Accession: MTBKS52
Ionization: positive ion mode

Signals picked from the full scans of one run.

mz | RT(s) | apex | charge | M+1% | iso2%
186.986 | 862 | 3.1e1 | - | - | -
114.013 | 862 | 6.3e0 | - | - | -
588.553 | 863 | 1.1e1 | - | - | -
391.810 | 863 | 6.1e0 | - | - | -
223.989 | 863 | 2.0e1 | - | - | -
527.455 | 863 | 6.1e0 | - | - | -
101.011 | 864 | 1.6e1 | - | - | -
452.423 | 864 | 1.2e1 | - | - | -
664.679 | 864 | 1.0e1 | - | - | -
567.581 | 864 | 7.1e0 | - | - | -
592.592 | 864 | 1.1e1 | - | - | -
576.554 | 864 | 1.1e1 | - | - | -
594.586 | 864 | 9.1e0 | - | - | -
338.345 | 864 | 7.6e0 | - | - | -
746.565 | 864 | 7.1e0 | - | - | -
144.991 | 865 | 1.4e1 | - | - | -
149.025 | 865 | 1.2e1 | - | - | -
113.017 | 865 | 3.3e1 | - | - | -
478.448 | 865 | 1.0e1 | - | - | -
113.522 | 865 | 5.1e0 | - | - | -
552.550 | 866 | 1.4e1 | - | - | -
138.982 | 866 | 1.2e1 | - | - | -
490.449 | 866 | 8.1e0 | - | - | -
284.916 | 866 | 2.5e1 | - | - | -
241.891 | 866 | 2.0e1 | - | - | -
102.095 | 866 | 9.1e0 | - | - | -
186.987 | 867 | 3.1e1 | - | - | -
100.014 | 867 | 2.7e1 | - | - | -
223.996 | 867 | 2.2e1 | - | - | -
662.668 | 867 | 1.1e1 | - | - | -
103.959 | 867 | 8.1e0 | - | - | -
578.567 | 867 | 1.5e1 | - | - | -
492.453 | 867 | 1.1e1 | - | - | -
506.490 | 867 | 9.1e0 | - | - | -
113.964 | 867 | 8.1e0 | - | - | -
479.443 | 867 | 7.1e0 | - | - | -
156.995 | 867 | 7.1e0 | - | - | -
583.607 | 868 | 6.1e0 | - | - | -
101.510 | 868 | 1.5e1 | - | - | -
114.017 | 868 | 1.1e1 | - | - | -
102.131 | 868 | 1.0e1 | - | - | -
591.587 | 868 | 5.1e0 | - | - | -
245.887 | 869 | 2.6e1 | - | - | -
536.529 | 869 | 1.3e1 | - | - | -
137.971 | 869 | 1.1e1 | - | - | -
182.972 | 869 | 4.3e1 | - | - | -
510.497 | 869 | 1.1e1 | - | - | -
576.543 | 869 | 8.1e0 | - | - | -
532.484 | 869 | 8.1e0 | - | - | -
115.969 | 870 | 2.9e1 | - | - | -
686.552 | 870 | 8.1e0 | - | - | -
650.650 | 870 | 1.1e1 | - | - | -
622.610 | 870 | 7.1e0 | - | - | -
128.955 | 870 | 5.1e0 | - | - | -
141.988 | 871 | 3.3e1 | - | - | -
466.441 | 871 | 1.5e1 | - | - | -
256.911 | 871 | 1.4e1 | - | - | -
182.967 | 871 | 4.1e1 | - | - | -
683.634 | 871 | 7.1e0 | - | - | -
284.919 | 872 | 2.0e1 | - | - | -
158.971 | 872 | 1.3e1 | - | - | -
523.497 | 872 | 9.1e0 | - | - | -
614.481 | 872 | 6.1e0 | - | - | -
154.967 | 873 | 1.2e1 | - | - | -
454.436 | 873 | 1.0e1 | - | - | -
547.494 | 873 | 8.1e0 | - | - | -
578.587 | 874 | 1.7e1 | - | - | -
313.918 | 874 | 8.5e0 | - | - | -
569.598 | 874 | 7.1e0 | - | - | -
524.505 | 874 | 1.1e1 | - | - | -
672.655 | 874 | 7.1e0 | - | - | -
534.501 | 875 | 1.5e1 | - | - | -
577.565 | 875 | 6.1e0 | - | - | -
508.492 | 875 | 1.5e1 | - | - | -
257.271 | 875 | 6.1e0 | - | - | -
250.869 | 875 | 6.1e0 | - | - | -
166.001 | 876 | 1.4e1 | - | - | -
538.539 | 876 | 1.3e1 | - | - | -
548.515 | 876 | 1.1e1 | - | - | -
161.977 | 876 | 7.1e0 | - | - | -
505.469 | 876 | 5.8e0 | - | - | -
140.999 | 876 | 4.6e1 | - | - | -
142.992 | 876 | 2.0e1 | - | - | -
101.506 | 876 | 1.5e1 | - | - | -
634.631 | 876 | 1.2e1 | - | - | -
578.195 | 876 | 6.1e0 | - | - | -
466.445 | 877 | 1.5e1 | - | - | -
113.971 | 877 | 1.1e1 | - | - | -
607.621 | 877 | 7.1e0 | - | - | -
685.640 | 877 | 6.1e0 | - | - | -
102.127 | 877 | 1.2e1 | - | - | -
546.517 | 877 | 1.0e1 | - | - | -
137.969 | 878 | 1.0e1 | - | - | -
560.532 | 878 | 8.2e0 | - | - | -
141.985 | 878 | 4.9e1 | - | - | -
112.520 | 878 | 4.0e1 | - | - | -
165.996 | 878 | 1.5e1 | - | - | -
454.449 | 878 | 9.1e0 | - | - | -
702.566 | 878 | 6.1e0 | - | - | -
245.884 | 879 | 2.9e1 | - | - | -
583.604 | 879 | 8.1e0 | - | - | -
101.010 | 879 | 1.5e1 | - | - | -
654.346 | 880 | 3.6e1 | - | - | -
145.959 | 880 | 3.2e1 | - | - | -
448.257 | 880 | 2.1e1 | - | - | -
655.341 | 880 | 1.8e1 | - | - | -
487.366 | 880 | 7.6e0 | - | - | -
506.470 | 880 | 1.7e1 | - | - | -
532.490 | 880 | 1.3e1 | - | - | -
568.575 | 880 | 1.3e1 | - | - | -
188.979 | 880 | 6.1e0 | - | - | -
102.084 | 880 | 5.6e0 | - | - | -
552.558 | 881 | 1.8e1 | - | - | -
578.559 | 881 | 1.6e1 | - | - | -
147.957 | 881 | 7.1e0 | - | - | -
102.133 | 881 | 1.3e1 | - | - | -
602.569 | 881 | 1.0e1 | - | - | -
505.262 | 882 | 3.4e1 | - | - | -
539.199 | 882 | 2.6e1 | - | - | -
622.627 | 882 | 2.0e1 | - | - | -
570.496 | 882 | 1.3e1 | - | - | -
113.967 | 882 | 1.4e1 | - | - | -
521.494 | 882 | 1.0e1 | - | - | -
154.976 | 882 | 6.1e0 | - | - | -
245.886 | 883 | 3.2e1 | - | - | -
142.998 | 883 | 2.5e1 | - | - | -
115.970 | 883 | 2.3e1 | - | - | -
101.508 | 883 | 1.5e1 | - | - | -
504.467 | 883 | 1.4e1 | - | - | -
582.581 | 883 | 1.4e1 | - | - | -
588.566 | 883 | 1.1e1 | - | - | -
114.015 | 883 | 1.0e1 | - | - | -
493.461 | 883 | 7.1e0 | - | - | -
311.265 | 884 | 2.9e1 | - | - | -
270.102 | 884 | 2.9e1 | 2 | 27 | -
552.550 | 884 | 2.1e1 | - | - | -
117.963 | 884 | 1.1e1 | - | - | -
548.511 | 884 | 2.3e1 | - | - | -
271.104 | 884 | 1.3e1 | - | - | -
567.588 | 884 | 8.1e0 | - | - | -
689.690 | 884 | 6.1e0 | - | - | -
182.967 | 885 | 3.9e1 | - | - | -
101.970 | 885 | 1.2e1 | - | - | -
560.515 | 885 | 1.1e1 | - | - | -
539.550 | 885 | 9.1e0 | - | - | -
568.600 | 885 | 1.2e1 | - | - | -
456.470 | 885 | 1.2e1 | - | - | -
493.477 | 885 | 9.1e0 | - | - | -
604.576 | 886 | 1.6e1 | - | - | -
544.489 | 886 | 1.1e1 | - | - | -
125.970 | 886 | 9.1e0 | - | - | -
644.612 | 886 | 9.1e0 | - | - | -
592.584 | 886 | 2.4e1 | - | - | -
510.510 | 886 | 2.1e1 | - | - | -
632.615 | 886 | 1.6e1 | - | - | -
623.658 | 886 | 1.0e1 | - | - | -
245.890 | 887 | 3.7e1 | - | - | -
622.618 | 887 | 2.3e1 | - | - | -
610.627 | 887 | 1.3e1 | - | - | -
565.554 | 887 | 1.0e1 | - | - | -
141.964 | 887 | 2.4e1 | - | - | -
492.455 | 887 | 1.5e1 | - | - | -
511.503 | 887 | 1.0e1 | - | - | -
101.072 | 888 | 2.8e1 | - | - | -
574.543 | 888 | 2.0e1 | - | - | -
654.338 | 888 | 7.1e0 | - | - | -
618.606 | 888 | 1.9e1 | - | - | -
605.600 | 888 | 8.1e0 | - | - | -
313.281 | 888 | 6.1e0 | - | - | -
505.266 | 889 | 4.1e1 | - | - | -
102.131 | 889 | 1.1e1 | - | - | -
490.447 | 889 | 8.1e0 | - | - | -
433.237 | 889 | 7.1e0 | - | - | -
448.265 | 889 | 2.3e1 | - | - | -
496.505 | 889 | 2.0e1 | - | - | -
142.991 | 889 | 1.8e1 | - | - | -
282.914 | 889 | 8.1e0 | - | - | -
161.980 | 889 | 6.1e0 | - | - | -
478.443 | 890 | 2.0e1 | - | - | -
594.589 | 890 | 1.8e1 | - | - | -
927.265 | 890 | 1.5e1 | - | - | -
271.099 | 890 | 1.1e1 | - | - | -
436.387 | 890 | 6.1e0 | - | - | -
182.971 | 890 | 3.7e1 | - | - | -
521.504 | 890 | 1.3e1 | - | - | -
498.507 | 890 | 1.3e1 | - | - | -
484.497 | 890 | 1.1e1 | - | - | -
659.642 | 890 | 8.1e0 | - | - | -
282.284 | 891 | 3.2e1 | - | - | -
522.513 | 891 | 2.9e1 | - | - | -
578.571 | 891 | 2.1e1 | - | - | -
674.661 | 891 | 1.3e1 | - | - | -
486.501 | 891 | 9.1e0 | - | - | -
639.672 | 891 | 9.1e0 | - | - | -
604.589 | 891 | 2.3e1 | - | - | -
156.998 | 891 | 8.1e0 | - | - | -
479.451 | 891 | 7.1e0 | - | - | -
592.589 | 892 | 2.4e1 | - | - | -
620.613 | 892 | 2.1e1 | - | - | -
560.528 | 892 | 2.0e1 | - | - | -
313.910 | 892 | 1.6e1 | - | - | -
602.568 | 892 | 1.2e1 | - | - | -
509.493 | 892 | 9.1e0 | - | - | -
582.606 | 892 | 2.4e1 | - | - | -
606.599 | 892 | 2.0e1 | - | - | -
537.521 | 892 | 1.4e1 | - | - | -
608.612 | 893 | 2.6e1 | - | - | -
534.520 | 893 | 2.5e1 | - | - | -
644.624 | 893 | 1.3e1 | - | - | -
102.133 | 893 | 1.1e1 | - | - | -
245.883 | 894 | 3.2e1 | - | - | -
648.647 | 894 | 2.0e1 | - | - | -
136.027 | 894 | 1.3e1 | - | - | -
647.665 | 894 | 1.2e1 | - | - | -
113.516 | 894 | 1.1e1 | - | - | -
635.594 | 894 | 9.9e0 | - | - | -
539.200 | 894 | 3.7e1 | - | - | -
605.591 | 894 | 1.2e1 | - | - | -
186.986 | 895 | 4.0e1 | - | - | -
284.920 | 896 | 3.3e1 | - | - | -
566.585 | 896 | 2.8e1 | - | - | -
338.350 | 896 | 1.8e1 | - | - | -
664.680 | 896 | 1.6e1 | - | - | -
672.659 | 896 | 1.5e1 | - | - | -
521.484 | 896 | 1.4e1 | - | - | -
619.597 | 896 | 1.2e1 | - | - | -
550.547 | 896 | 2.8e1 | - | - | -
493.471 | 896 | 1.3e1 | - | - | -
478.449 | 896 | 1.0e1 | - | - | -
108.520 | 896 | 5.6e0 | - | - | -
580.593 | 897 | 2.8e1 | - | - | -
466.265 | 897 | 2.5e1 | - | - | -
468.468 | 897 | 2.1e1 | - | - | -
590.560 | 897 | 2.0e1 | - | - | -
537.532 | 897 | 1.5e1 | - | - | -
561.548 | 897 | 1.0e1 | - | - | -
537.210 | 897 | 7.1e0 | - | - | -
111.947 | 897 | 6.1e0 | - | - | -
145.959 | 897 | 3.5e1 | - | - | -
534.501 | 897 | 2.5e1 | - | - | -
138.978 | 897 | 1.9e1 | - | - | -
102.511 | 897 | 9.1e0 | - | - | -
557.600 | 897 | 8.1e0 | - | - | -
105.958 | 897 | 7.1e0 | - | - | -
245.884 | 898 | 4.3e1 | - | - | -
284.916 | 898 | 4.2e1 | - | - | -
313.284 | 898 | 4.2e1 | - | - | -
496.487 | 898 | 2.9e1 | - | - | -
101.966 | 898 | 1.4e1 | - | - | -
530.486 | 898 | 1.3e1 | - | - | -
688.682 | 898 | 1.1e1 | - | - | -
928.255 | 898 | 6.1e0 | - | - | -
622.636 | 898 | 2.7e1 | - | - | -
494.477 | 898 | 2.1e1 | - | - | -
484.490 | 898 | 1.6e1 | - | - | -
579.567 | 898 | 1.2e1 | - | - | -
541.201 | 899 | 3.1e1 | - | - | -
110.019 | 899 | 2.9e1 | - | - | -
574.536 | 899 | 2.6e1 | - | - | -
554.569 | 899 | 2.4e1 | - | - | -
113.968 | 899 | 1.9e1 | - | - | -
678.686 | 899 | 1.5e1 | - | - | -
610.620 | 900 | 2.5e1 | - | - | -
244.895 | 900 | 2.3e1 | - | - | -
565.552 | 900 | 2.1e1 | - | - | -
448.264 | 900 | 2.0e1 | - | - | -
658.625 | 900 | 2.0e1 | - | - | -
102.092 | 900 | 1.2e1 | - | - | -
557.465 | 900 | 5.1e0 | - | - | -
270.104 | 900 | 1.9e1 | - | - | -
617.599 | 900 | 9.1e0 | - | - | -
245.888 | 901 | 4.0e1 | - | - | -
448.253 | 901 | 1.9e1 | - | - | -
258.915 | 901 | 1.6e1 | - | - | -
600.556 | 901 | 1.6e1 | - | - | -
454.444 | 901 | 1.1e1 | - | - | -
608.621 | 901 | 3.7e1 | - | - | -
636.632 | 901 | 2.2e1 | - | - | -
551.552 | 901 | 1.7e1 | - | - | -
656.606 | 901 | 1.6e1 | - | - | -
282.279 | 901 | 1.2e1 | - | - | -
692.713 | 901 | 9.1e0 | - | - | -
638.656 | 902 | 1.9e1 | - | - | -
662.657 | 902 | 1.8e1 | - | - | -
338.345 | 902 | 1.7e1 | - | - | -
525.529 | 902 | 1.6e1 | - | - | -
584.590 | 902 | 1.4e1 | - | - | -
136.026 | 902 | 1.3e1 | - | - | -
561.530 | 902 | 1.3e1 | - | - | -
544.221 | 902 | 7.1e0 | - | - | -
538.537 | 902 | 3.1e1 | - | - | -
562.543 | 902 | 2.9e1 | - | - | -
494.464 | 902 | 2.5e1 | - | - | -
578.560 | 902 | 2.5e1 | - | - | -
577.558 | 902 | 1.8e1 | - | - | -
100.958 | 902 | 1.7e1 | - | - | -
149.026 | 902 | 1.0e1 | - | - | -
125.975 | 902 | 9.0e0 | - | - | -
583.534 | 902 | 6.1e0 | - | - | -
101.510 | 903 | 3.4e1 | - | - | -
506.478 | 903 | 2.4e1 | - | - | -
113.968 | 903 | 2.3e1 | - | - | -
637.645 | 903 | 1.8e1 | - | - | -
644.606 | 903 | 1.6e1 | - | - | -
102.131 | 903 | 1.5e1 | - | - | -
549.513 | 903 | 1.5e1 | - | - | -
113.521 | 903 | 1.2e1 | - | - | -
640.706 | 903 | 9.1e0 | - | - | -
479.449 | 903 | 6.1e0 | - | - | -
114.019 | 903 | 2.8e1 | - | - | -
141.957 | 903 | 2.6e1 | - | - | -
576.552 | 903 | 2.6e1 | - | - | -
523.504 | 903 | 1.7e1 | - | - | -
600.542 | 903 | 1.6e1 | - | - | -
690.691 | 903 | 1.6e1 | - | - | -
108.514 | 903 | 5.1e0 | - | - | -
117.966 | 904 | 2.5e1 | - | - | -
532.496 | 904 | 2.4e1 | - | - | -
674.658 | 904 | 1.8e1 | - | - | -
146.983 | 904 | 1.7e1 | - | - | -
580.201 | 904 | 1.3e1 | - | - | -
223.993 | 904 | 3.9e1 | - | - | -
524.530 | 904 | 3.5e1 | - | - | -
546.508 | 904 | 3.2e1 | - | - | -
604.588 | 904 | 2.6e1 | - | - | -
100.965 | 904 | 2.2e1 | - | - | -
492.461 | 904 | 2.0e1 | - | - | -
597.593 | 904 | 1.5e1 | - | - | -
154.978 | 904 | 1.2e1 | - | - | -
484.507 | 905 | 1.6e1 | - | - | -
167.992 | 905 | 1.4e1 | - | - | -
702.681 | 905 | 1.2e1 | - | - | -
514.543 | 905 | 1.1e1 | - | - | -
186.985 | 905 | 4.8e1 | - | - | -
142.991 | 905 | 3.8e1 | - | - | -
496.490 | 905 | 3.2e1 | - | - | -
578.569 | 905 | 3.1e1 | - | - | -
311.260 | 905 | 1.9e1 | - | - | -
185.996 | 905 | 1.6e1 | - | - | -
589.560 | 905 | 1.5e1 | - | - | -
569.584 | 905 | 1.2e1 | - | - | -
125.972 | 905 | 1.1e1 | - | - | -
124.968 | 905 | 1.1e1 | - | - | -
442.459 | 905 | 8.1e0 | - | - | -
510.510 | 906 | 3.8e1 | - | - | -
538.544 | 906 | 3.6e1 | - | - | -
594.598 | 906 | 3.4e1 | - | - | -
256.921 | 906 | 2.5e1 | - | - | -
607.611 | 906 | 1.8e1 | - | - | -
656.625 | 906 | 1.5e1 | - | - | -
619.588 | 906 | 1.4e1 | - | - | -
653.645 | 906 | 1.2e1 | - | - | -
558.507 | 906 | 1.8e1 | - | - | -
468.473 | 906 | 1.4e1 | - | - | -
147.955 | 906 | 1.3e1 | - | - | -
677.672 | 906 | 1.3e1 | - | - | -
539.202 | 907 | 4.2e1 | - | - | -
508.498 | 907 | 3.2e1 | - | - | -
580.597 | 907 | 3.2e1 | - | - | -
582.601 | 907 | 2.9e1 | - | - | -
614.560 | 907 | 2.5e1 | - | - | -
338.348 | 907 | 1.9e1 | - | - | -
605.576 | 907 | 1.6e1 | - | - | -
610.631 | 907 | 1.6e1 | - | - | -
609.633 | 907 | 1.4e1 | - | - | -
601.543 | 907 | 1.2e1 | - | - | -
555.577 | 907 | 1.1e1 | - | - | -
512.524 | 907 | 2.7e1 | - | - | -
498.507 | 907 | 2.3e1 | - | - | -
563.537 | 907 | 2.0e1 | - | - | -
644.626 | 907 | 1.9e1 | - | - | -
113.517 | 907 | 1.8e1 | - | - | -
535.500 | 907 | 1.7e1 | - | - | -
661.662 | 907 | 1.5e1 | - | - | -
643.585 | 907 | 9.1e0 | - | - | -
165.991 | 908 | 3.0e1 | - | - | -
539.539 | 908 | 1.9e1 | - | - | -
629.589 | 908 | 1.5e1 | - | - | -
467.284 | 908 | 1.3e1 | - | - | -
271.101 | 908 | 1.0e1 | - | - | -
117.963 | 908 | 2.8e1 | - | - | -
540.553 | 908 | 2.7e1 | - | - | -
574.543 | 908 | 2.3e1 | - | - | -
543.216 | 908 | 1.9e1 | - | - | -
645.607 | 908 | 1.7e1 | - | - | -
102.094 | 908 | 1.4e1 | - | - | -
215.894 | 908 | 1.2e1 | - | - | -
542.576 | 908 | 1.0e1 | - | - | -
659.606 | 908 | 1.0e1 | - | - | -
172.988 | 908 | 6.1e0 | - | - | -
101.011 | 909 | 4.1e1 | - | - | -
536.524 | 909 | 3.8e1 | - | - | -
600.555 | 909 | 2.1e1 | - | - | -
626.664 | 909 | 1.5e1 | - | - | -
698.688 | 909 | 1.2e1 | - | - | -
927.252 | 909 | 1.2e1 | - | - | -
101.511 | 909 | 3.8e1 | - | - | -
602.579 | 909 | 2.1e1 | - | - | -
466.421 | 909 | 1.9e1 | - | - | -
641.143 | 909 | 1.2e1 | - | - | -
